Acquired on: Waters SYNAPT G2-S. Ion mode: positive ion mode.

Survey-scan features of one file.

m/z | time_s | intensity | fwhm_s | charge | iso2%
367.135 | 518 | 4.4e2 | 5 | - | -
247.025 | 519 | 3.1e3 | 4 | - | -
413.265 | 519 | 1.8e3 | 101 | - | -
156.890 | 519 | 7.1e2 | 20 | - | -
225.110 | 520 | 3.0e3 | 4 | - | -
307.187 | 520 | 1.9e3 | 5 | - | -
127.979 | 522 | 3.6e3 | 42 | - | -
118.979 | 522 | 2.6e3 | 41 | - | -
1097.607 | 524 | 3.7e3 | 9 | - | -
1168.307 | 524 | 3.5e3 | 3 | 3 | -
981.386 | 524 | 3.4e3 | 7 | - | -
1035.905 | 524 | 3.4e3 | 7 | - | -
1099.016 | 524 | 3.4e3 | 9 | - | -
983.483 | 524 | 3.4e3 | 6 | - | -
209.115 | 524 | 2.9e3 | 6 | - | -
934.362 | 525 | 3.6e3 | 9 | 2 | -
1167.572 | 525 | 3.5e3 | 7 | 2 | -
982.158 | 525 | 3.4e3 | 7 | 3 | -
1097.429 | 525 | 3.2e3 | 7 | 3 | -
933.366 | 525 | 3.2e3 | 8 | - | -
934.012 | 525 | 3.2e3 | 8 | - | -
891.918 | 525 | 3.1e3 | 8 | - | -
1035.681 | 525 | 2.9e3 | 6 | 3 | -
891.302 | 526 | 3.6e3 | 5 | - | -
890.440 | 526 | 3.6e3 | 8 | - | -
982.069 | 526 | 3.5e3 | 10 | - | -
1167.307 | 526 | 3.5e3 | 12 | 2 | -
890.535 | 526 | 3.2e3 | 10 | 3 | -
1167.773 | 526 | 3.2e3 | 9 | - | -
1035.964 | 526 | 3.1e3 | 8 | - | -
1166.325 | 526 | 3.1e3 | 10 | - | -
934.464 | 527 | 3.7e3 | 9 | 2 | -
1166.580 | 527 | 3.4e3 | 6 | 2 | -
934.064 | 527 | 3.3e3 | 7 | 3 | -
1167.366 | 527 | 3.2e3 | 9 | 3 | -
1098.011 | 527 | 3.2e3 | 8 | - | -
933.462 | 527 | 2.8e3 | 8 | - | -
1098.822 | 528 | 3.6e3 | 10 | - | -
982.593 | 528 | 3.6e3 | 11 | - | -
1097.948 | 528 | 3.6e3 | 11 | - | -
1098.022 | 528 | 3.6e3 | 9 | 3 | -
1097.665 | 528 | 3.5e3 | 9 | - | -
1037.113 | 528 | 3.5e3 | 7 | 3 | -
1038.091 | 528 | 3.5e3 | 10 | - | -
933.808 | 528 | 3.3e3 | 9 | - | -
1167.670 | 529 | 3.6e3 | 7 | 3 | -
1166.197 | 529 | 3.4e3 | 18 | 1 | -
1166.952 | 529 | 3.3e3 | 11 | 3 | -
1098.573 | 529 | 3.1e3 | 9 | 3 | -
1101.231 | 531 | 3.6e3 | 6 | - | -
1167.434 | 531 | 3.6e3 | 13 | 3 | -
1167.218 | 531 | 3.6e3 | 9 | 3 | -
1112.490 | 532 | 3.6e3 | 4 | - | -
1167.856 | 532 | 3.2e3 | 15 | 3 | -
1038.934 | 533 | 3.7e3 | 24 | - | -
1166.820 | 533 | 3.5e3 | 15 | 2 | -
1176.192 | 534 | 3.6e3 | 9 | - | -
1037.125 | 534 | 3.5e3 | 14 | - | -
1050.524 | 534 | 3.4e3 | 5 | - | -
1180.649 | 534 | 3.2e3 | 8 | - | -
984.779 | 534 | 3.2e3 | 6 | - | -
1181.892 | 535 | 3.5e3 | 10 | - | -
1039.138 | 535 | 3.2e3 | 9 | - | -
1181.683 | 535 | 2.8e3 | 12 | - | -
1039.435 | 536 | 3.6e3 | 19 | - | -
1168.923 | 536 | 3.3e3 | 7 | - | -
1112.316 | 536 | 3.2e3 | 20 | - | -
1180.571 | 537 | 3.5e3 | 13 | - | -
1099.573 | 537 | 3.3e3 | 7 | - | -
1050.456 | 537 | 3.2e3 | 8 | - | -
1170.710 | 537 | 3.1e3 | 10 | - | -
1166.760 | 538 | 3.4e3 | 8 | - | -
1182.549 | 540 | 3.0e3 | 7 | - | -
1181.903 | 541 | 3.3e3 | 16 | - | -
1050.510 | 541 | 3.1e3 | 17 | - | -
1159.065 | 541 | 2.8e3 | 11 | - | -
1168.282 | 542 | 3.5e3 | 11 | - | -
1181.095 | 542 | 3.2e3 | 17 | - | -
1173.646 | 542 | 2.5e3 | 9 | - | -
1112.259 | 542 | 2.4e3 | 11 | - | -
1039.071 | 543 | 3.6e3 | 11 | - | -
1185.093 | 543 | 3.3e3 | 9 | - | -
1050.529 | 543 | 3.3e3 | 14 | - | -
1170.575 | 543 | 2.9e3 | 9 | - | -
1167.518 | 543 | 2.5e3 | 14 | - | -
985.852 | 543 | 2.2e3 | 18 | - | -
983.751 | 544 | 3.3e3 | 11 | - | -
983.857 | 544 | 2.9e3 | 17 | - | -
1168.390 | 544 | 2.8e3 | 9 | - | -
1182.218 | 544 | 2.8e3 | 12 | - | -
983.802 | 544 | 2.6e3 | 17 | - | -
1099.697 | 544 | 2.3e3 | 13 | - | -
1101.429 | 545 | 3.2e3 | 11 | - | -
1099.653 | 545 | 3.1e3 | 13 | - | -
935.663 | 545 | 3.0e3 | 9 | - | -
935.513 | 545 | 2.6e3 | 13 | - | -
1169.870 | 545 | 2.5e3 | 9 | - | -
1101.543 | 545 | 2.3e3 | 16 | - | -
1180.587 | 545 | 2.0e3 | 17 | - | -
1166.393 | 545 | 1.9e3 | 8 | - | -
1037.460 | 546 | 2.8e3 | 10 | - | -
1038.984 | 546 | 2.7e3 | 10 | - | -
1169.894 | 546 | 2.6e3 | 8 | - | -
984.271 | 546 | 2.5e3 | 13 | 3 | -
1039.788 | 546 | 2.3e3 | 14 | - | -
1180.765 | 546 | 2.2e3 | 11 | - | -
1038.693 | 547 | 3.5e3 | 11 | - | -
983.850 | 547 | 3.4e3 | 17 | - | -
984.707 | 547 | 3.2e3 | 14 | - | -
1099.430 | 547 | 3.2e3 | 18 | - | -
1167.943 | 547 | 3.0e3 | 10 | - | -
1168.256 | 547 | 2.5e3 | 14 | - | -
1099.615 | 547 | 2.4e3 | 12 | - | -
1037.408 | 547 | 2.1e3 | 14 | - | -
1112.134 | 547 | 2.0e3 | 10 | - | -
1181.579 | 548 | 3.3e3 | 12 | - | -
984.647 | 548 | 2.7e3 | 14 | - | -
1170.463 | 548 | 2.6e3 | 13 | - | -
985.486 | 548 | 2.0e3 | 15 | - | -
1101.486 | 548 | 1.9e3 | 14 | - | -
1101.654 | 549 | 2.6e3 | 8 | - | -
1036.847 | 549 | 2.4e3 | 6 | - | -
1099.244 | 549 | 2.2e3 | 12 | - | -
1049.523 | 549 | 2.2e3 | 13 | - | -
1101.305 | 549 | 2.1e3 | 8 | - | -
1038.289 | 550 | 2.6e3 | 13 | - | -
1101.603 | 550 | 2.4e3 | 11 | - | -
934.916 | 550 | 2.2e3 | 9 | - | -
1038.340 | 550 | 2.2e3 | 11 | - | -
365.169 | 551 | 3.5e3 | 4 | - | -
281.172 | 551 | 3.0e3 | 4 | - | -
984.806 | 551 | 2.8e3 | 11 | - | -
1101.844 | 551 | 1.9e3 | 7 | - | -
983.171 | 551 | 1.9e3 | 9 | - | -
934.714 | 551 | 1.6e3 | 11 | - | -
261.109 | 552 | 1.8e3 | 160 | - | -
1039.916 | 552 | 1.8e3 | 9 | - | -
935.568 | 552 | 1.7e3 | 11 | - | -
1169.712 | 552 | 1.4e3 | 14 | - | -
984.116 | 554 | 1.9e3 | 11 | - | -
1169.335 | 554 | 1.9e3 | 23 | 1 | -
1038.738 | 554 | 1.8e3 | 11 | - | -
291.156 | 554 | 1.7e3 | 4 | - | -
934.811 | 554 | 1.4e3 | 6 | - | -
1101.371 | 555 | 1.9e3 | 10 | - | -
1099.416 | 555 | 1.8e3 | 9 | - | -
1170.523 | 555 | 1.5e3 | 19 | - | -
985.174 | 555 | 1.5e3 | 8 | - | -
255.156 | 556 | 3.0e3 | 6 | - | -
1169.133 | 556 | 2.5e3 | 7 | - | -
1170.207 | 556 | 1.6e3 | 18 | - | -
1181.910 | 556 | 1.1e3 | 13 | - | -
984.914 | 557 | 2.5e3 | 7 | - | -
1169.175 | 557 | 2.1e3 | 7 | - | -
1039.356 | 558 | 2.0e3 | 9 | - | -
309.203 | 559 | 3.0e3 | 9 | - | -
299.182 | 559 | 2.7e3 | 4 | - | -
277.176 | 559 | 2.2e3 | 6 | - | -
1169.250 | 559 | 1.1e3 | 11 | - | -
1098.427 | 559 | 1.1e3 | 4 | - | -
1168.901 | 559 | 1.0e3 | 12 | - | -
1037.620 | 559 | 8.5e2 | 12 | - | -
1181.954 | 560 | 1.5e3 | 8 | - | -
235.130 | 561 | 2.0e3 | 4 | - | -
1099.723 | 561 | 1.1e3 | 8 | - | -
1180.898 | 561 | 1.1e3 | 12 | - | -
1039.409 | 561 | 1.0e3 | 4 | - | -
1169.142 | 561 | 9.8e2 | 18 | 3 | -
323.182 | 561 | 9.7e2 | 7 | - | -
140.068 | 562 | 2.9e3 | 72 | - | -
305.208 | 562 | 2.9e3 | 7 | - | -
1169.632 | 562 | 1.3e3 | 10 | - | -
337.238 | 562 | 1.1e3 | 6 | - | -
291.155 | 562 | 1.1e3 | 13 | - | -
170.097 | 562 | 8.5e2 | 54 | - | -
371.239 | 563 | 1.4e3 | 5 | - | -
1100.789 | 563 | 9.3e2 | 12 | - | -
307.187 | 563 | 9.3e2 | 22 | - | -
254.144 | 564 | 1.8e3 | 7 | - | -
1168.000 | 564 | 1.0e3 | 6 | - | -
195.101 | 566 | 2.8e3 | 5 | - | -
372.310 | 566 | 2.1e3 | 6 | - | -
279.053 | 566 | 1.9e3 | 5 | - | -
1050.466 | 566 | 1.1e3 | 11 | - | -
263.162 | 566 | 7.3e2 | 24 | - | -
267.156 | 567 | 2.8e3 | 5 | - | -
282.203 | 567 | 1.4e3 | 4 | - | -
148.958 | 567 | 8.6e2 | 11 | - | -
1039.465 | 567 | 7.9e2 | 14 | - | -
311.219 | 568 | 2.4e3 | 7 | - | -
299.161 | 568 | 1.9e3 | 5 | - | -
1172.135 | 568 | 1.3e3 | 9 | - | -
214.126 | 569 | 2.8e3 | 5 | - | -
280.263 | 569 | 2.1e3 | 4 | - | -
338.266 | 569 | 2.1e3 | 4 | - | -
251.162 | 569 | 2.0e3 | 26 | - | -
271.188 | 569 | 1.9e3 | 4 | - | -
236.108 | 569 | 1.8e3 | 4 | - | -
475.324 | 569 | 1.6e3 | 122 | - | -
179.063 | 569 | 9.2e2 | 57 | - | -
1180.523 | 569 | 8.4e2 | 12 | - | -
191.143 | 569 | 7.9e2 | 22 | - | -
301.132 | 570 | 3.5e3 | 5 | - | -
317.104 | 570 | 3.5e3 | 5 | - | -
415.211 | 570 | 3.1e3 | 4 | 1 | -
285.131 | 570 | 2.0e3 | 4 | - | -
460.269 | 570 | 1.7e3 | 4 | - | -
271.099 | 570 | 1.4e3 | 4 | - | -
253.177 | 570 | 8.8e2 | 24 | - | -
269.208 | 570 | 6.9e2 | 6 | - | -
149.024 | 571 | 1.3e3 | 4 | - | -
163.040 | 571 | 1.0e3 | 5 | - | -
1181.957 | 571 | 6.6e2 | 8 | - | -
319.099 | 572 | 1.9e3 | 5 | - | -
563.375 | 572 | 1.1e3 | 5 | - | -
439.912 | 572 | 9.9e2 | 83 | - | -
313.234 | 572 | 7.5e2 | 12 | - | -
350.253 | 573 | 2.0e3 | 15 | 1 | -
310.235 | 573 | 1.4e3 | 5 | - | -
353.229 | 573 | 1.2e3 | 12 | - | -
278.209 | 573 | 1.1e3 | 5 | - | -
1181.773 | 573 | 6.2e2 | 8 | - | -
329.229 | 575 | 3.2e3 | 9 | - | -
228.268 | 575 | 2.4e3 | 5 | - | -
237.184 | 575 | 1.6e3 | 6 | - | -
1050.525 | 575 | 8.0e2 | 10 | - | -
118.968 | 575 | 6.5e2 | 8 | - | -
384.159 | 575 | 6.3e2 | 19 | - | -
280.262 | 576 | 1.9e3 | 5 | - | -
251.198 | 576 | 1.3e3 | 41 | - | -
233.151 | 576 | 1.2e3 | 14 | - | -
419.177 | 576 | 7.4e2 | 19 | - | -
277.141 | 576 | 7.3e2 | 9 | - | -
410.251 | 576 | 5.8e2 | 6 | - | -
268.264 | 577 | 2.1e3 | 4 | - | -
358.150 | 577 | 1.7e3 | 46 | - | -
186.185 | 577 | 1.5e3 | 6 | - | -
329.314 | 577 | 1.3e3 | 4 | - | -
244.867 | 577 | 6.1e2 | 16 | - | -
299.161 | 578 | 3.5e3 | 5 | - | -
255.232 | 578 | 2.5e3 | 4 | - | -
297.091 | 578 | 1.7e3 | 5 | - | -
178.123 | 578 | 1.5e3 | 78 | - | -
272.295 | 578 | 1.3e3 | 6 | - | -
514.610 | 578 | 9.7e2 | 4 | - | -
321.203 | 578 | 9.4e2 | 16 | - | -
265.140 | 578 | 9.2e2 | 7 | - | -
410.165 | 578 | 8.2e2 | 13 | - | -
543.961 | 578 | 8.0e2 | 5 | - | -
225.182 | 578 | 7.4e2 | 9 | - | -
399.178 | 578 | 7.4e2 | 14 | - | -
329.209 | 578 | 7.3e2 | 6 | - | -
332.330 | 579 | 2.5e3 | 4 | - | -
338.266 | 579 | 2.1e3 | 9 | - | -
336.250 | 579 | 1.1e3 | 8 | - | -
449.155 | 579 | 9.8e2 | 36 | - | -
250.160 | 579 | 7.1e2 | 15 | - | -
414.268 | 579 | 5.9e2 | 15 | - | -
302.078 | 580 | 1.3e3 | 129 | - | -
316.321 | 580 | 1.2e3 | 9 | - | -
325.234 | 580 | 9.2e2 | 10 | - | -
1181.723 | 580 | 7.9e2 | 12 | - | -
233.075 | 580 | 7.3e2 | 18 | - | -
149.024 | 580 | 6.7e2 | 6 | - | -
234.884 | 580 | 5.6e2 | 7 | - | -
191.179 | 581 | 2.6e3 | 11 | - | -
309.114 | 581 | 1.5e3 | 7 | - | -
426.138 | 581 | 1.4e3 | 43 | - | -
135.117 | 581 | 1.3e3 | 10 | - | -
353.172 | 581 | 1.2e3 | 8 | - | -
351.214 | 581 | 9.6e2 | 21 | - | -
247.167 | 581 | 7.3e2 | 18 | - | -
450.791 | 581 | 6.4e2 | 12 | - | -
397.198 | 582 | 2.4e3 | 6 | - | -
401.166 | 582 | 1.2e3 | 53 | - | -
393.160 | 582 | 7.1e2 | 8 | - | -
130.159 | 582 | 6.9e2 | 17 | - | -
254.084 | 584 | 3.5e3 | 5 | - | -
271.187 | 584 | 3.4e3 | 5 | - | -
245.081 | 584 | 2.3e3 | 5 | - | -
327.078 | 584 | 2.2e3 | 5 | - | -
318.299 | 584 | 2.0e3 | 6 | - | -
388.341 | 584 | 1.8e3 | 7 | - | -
325.197 | 584 | 1.3e3 | 8 | - | -
442.228 | 584 | 1.1e3 | 7 | - | -
289.176 | 584 | 7.1e2 | 7 | - | -
383.155 | 585 | 2.8e3 | 47 | - | -
337.074 | 585 | 2.4e3 | 6 | - | -
267.193 | 585 | 1.7e3 | 8 | - | -
245.152 | 585 | 1.4e3 | 4 | - | -
355.179 | 585 | 1.3e3 | 6 | - | -
487.232 | 585 | 6.7e2 | 6 | - | -
309.182 | 586 | 2.6e3 | 7 | - | -
247.121 | 586 | 2.4e3 | 6 | - | -
243.127 | 586 | 2.1e3 | 5 | - | -
277.108 | 586 | 1.8e3 | 7 | - | -
357.030 | 586 | 1.6e3 | 5 | - | -
127.148 | 586 | 1.5e3 | 4 | - | -
223.168 | 586 | 1.5e3 | 10 | - | -
263.198 | 586 | 1.4e3 | 45 | - | -
253.216 | 586 | 1.3e3 | 6 | - | -
252.127 | 586 | 1.3e3 | 5 | - | -
217.118 | 586 | 1.3e3 | 5 | - | -
327.250 | 586 | 1.2e3 | 15 | - | -
325.145 | 586 | 9.7e2 | 5 | - | -
259.099 | 587 | 3.7e3 | 6 | - | -
788.477 | 587 | 3.3e3 | 5 | 1 | -
744.450 | 587 | 3.3e3 | 6 | 1 | -
683.396 | 587 | 3.1e3 | 6 | - | -
765.381 | 587 | 2.8e3 | 5 | - | -
416.197 | 587 | 2.4e3 | 6 | - | -
639.369 | 587 | 2.3e3 | 6 | - | -
286.110 | 587 | 2.2e3 | 6 | - | -
721.353 | 587 | 2.2e3 | 4 | - | -
700.425 | 587 | 2.2e3 | 5 | - | -
677.329 | 587 | 2.0e3 | 5 | - | -
689.370 | 587 | 1.9e3 | 5 | - | -
257.151 | 587 | 1.7e3 | 7 | - | -
633.302 | 587 | 1.6e3 | 4 | - | -
595.340 | 587 | 1.5e3 | 8 | - | -
383.190 | 587 | 1.3e3 | 6 | - | -
257.104 | 587 | 1.3e3 | 5 | - | -
369.170 | 587 | 8.5e2 | 4 | - | -
329.230 | 588 | 3.4e3 | 8 | - | -
438.209 | 588 | 3.1e3 | 6 | 2 | -
449.760 | 588 | 3.0e3 | 6 | 2 | -
815.476 | 588 | 3.0e3 | 6 | 1 | -
427.747 | 588 | 2.9e3 | 6 | 2 | -
809.406 | 588 | 2.8e3 | 5 | 1 | -
105.070 | 588 | 2.8e3 | 6 | - | -
493.785 | 588 | 2.7e3 | 5 | 2 | -
460.222 | 588 | 2.6e3 | 6 | 2 | -
482.236 | 588 | 2.5e3 | 5 | - | -
307.271 | 588 | 2.5e3 | 4 | - | -
191.125 | 588 | 2.5e3 | 4 | - | -
471.772 | 588 | 2.4e3 | 6 | - | -
733.396 | 588 | 2.3e3 | 6 | - | -
832.502 | 588 | 2.3e3 | 6 | 1 | -
353.208 | 588 | 1.9e3 | 7 | - | -
853.432 | 588 | 1.8e3 | 6 | - | -
427.216 | 588 | 1.8e3 | 7 | - | -
405.732 | 588 | 1.8e3 | 5 | - | -
859.501 | 588 | 1.8e3 | 4 | - | -
507.287 | 588 | 1.7e3 | 7 | - | -
405.203 | 588 | 1.7e3 | 7 | - | -
461.211 | 588 | 1.5e3 | 6 | - | -
439.200 | 588 | 1.5e3 | 6 | - | -
463.259 | 588 | 1.5e3 | 7 | - | -
777.421 | 588 | 1.4e3 | 4 | - | -
711.413 | 588 | 1.4e3 | 5 | - | -
559.825 | 588 | 1.4e3 | 5 | - | -
387.269 | 588 | 1.4e3 | 4 | - | -
449.229 | 588 | 1.4e3 | 5 | - | -
399.128 | 588 | 1.3e3 | 42 | - | -
876.529 | 588 | 1.3e3 | 6 | - | -
427.246 | 588 | 1.2e3 | 4 | - | -
483.227 | 588 | 1.2e3 | 5 | - | -
516.282 | 588 | 1.0e3 | 29 | - | -
423.216 | 588 | 1.0e3 | 6 | - | -
409.131 | 588 | 8.3e2 | 36 | - | -
625.864 | 588 | 8.0e2 | 5 | - | -
379.117 | 588 | 7.6e2 | 6 | - | -
261.182 | 588 | 7.2e2 | 34 | - | -
419.234 | 588 | 6.9e2 | 5 | - | -
364.245 | 589 | 3.6e3 | 9 | - | -
529.286 | 589 | 3.0e3 | 6 | 3 | -
426.557 | 589 | 2.5e3 | 7 | 3 | -
1013.561 | 589 | 2.3e3 | 5 | 1 | -
515.798 | 589 | 2.0e3 | 6 | - | -
738.407 | 589 | 1.9e3 | 8 | 2 | -
504.249 | 589 | 1.8e3 | 5 | 2 | -
335.218 | 589 | 1.8e3 | 25 | - | -
551.314 | 589 | 1.7e3 | 7 | - | -
537.811 | 589 | 1.6e3 | 6 | 2 | -
526.262 | 589 | 1.5e3 | 6 | - | -
1057.587 | 589 | 1.5e3 | 5 | - | -
411.882 | 589 | 1.4e3 | 8 | - | -
262.214 | 589 | 1.2e3 | 4 | - | -
445.228 | 589 | 1.2e3 | 5 | - | -
548.274 | 589 | 1.2e3 | 4 | - | -
1101.613 | 589 | 1.1e3 | 11 | - | -
283.224 | 589 | 1.1e3 | 14 | - | -
581.837 | 589 | 8.5e2 | 4 | - | -
499.934 | 590 | 3.6e3 | 8 | 3 | -
716.393 | 590 | 3.0e3 | 8 | 2 | -
287.198 | 590 | 2.8e3 | 4 | - | -
543.960 | 590 | 1.7e3 | 8 | 3 | -
558.635 | 590 | 1.6e3 | 7 | 3 | -
760.419 | 590 | 1.2e3 | 6 | 2 | -
520.282 | 590 | 1.1e3 | 5 | - | -
549.295 | 590 | 1.1e3 | 6 | - | -
573.645 | 590 | 9.2e2 | 5 | - | -
413.167 | 590 | 7.0e2 | 23 | - | -
435.211 | 591 | 3.0e3 | 5 | - | -
261.127 | 591 | 2.9e3 | 4 | - | -
408.128 | 591 | 2.5e3 | 44 | - | -
358.294 | 591 | 1.5e3 | 5 | - | -
423.270 | 591 | 1.4e3 | 5 | - | -
392.156 | 591 | 1.4e3 | 44 | - | -
365.105 | 591 | 1.2e3 | 35 | - | -
